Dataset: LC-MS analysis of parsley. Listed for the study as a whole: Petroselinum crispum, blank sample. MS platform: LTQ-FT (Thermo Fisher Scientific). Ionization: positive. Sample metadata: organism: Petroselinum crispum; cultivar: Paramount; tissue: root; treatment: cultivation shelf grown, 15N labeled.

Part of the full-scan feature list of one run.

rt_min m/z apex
9.90 243.0002 2.3e5
9.90 169.0456 2.0e5
9.90 327.9850 1.7e5
9.96 197.0405 4.8e5
9.96 537.9347 3.1e5
9.96 539.9341 3.1e5
9.96 218.9834 2.7e5
9.96 962.2372 2.1e5
9.96 584.8916 1.7e5
9.96 400.9381 1.6e5
10.02 265.0154 2.2e6
10.02 192.0617 6.0e5
10.02 538.9354 2.8e5
10.02 566.9300 2.0e5
10.02 709.9038 1.8e5
10.02 540.9367 1.8e5
10.02 681.9117 1.8e5
10.09 241.9994 1.0e6
10.09 424.9555 5.0e5
10.09 639.8807 4.2e5
10.09 519.2116 3.1e5
10.09 567.9293 2.4e5
10.09 596.9272 2.2e5
10.09 710.9067 1.9e5
10.09 614.7400 1.7e5
10.09 967.4149 1.7e5
10.09 395.9590 1.6e5
10.15 423.9543 9.2e5
10.15 640.8799 6.7e5
10.15 425.9522 6.4e5
10.15 638.8798 5.0e5
10.15 243.9967 3.1e5
10.15 151.0351 2.9e5
10.15 964.8340 2.8e5
10.15 517.7167 2.7e5
10.15 562.9543 2.5e5
10.15 711.9036 1.9e5
10.15 516.9727 1.8e5
10.15 562.0729 1.8e5
10.15 1120.6102 1.7e5
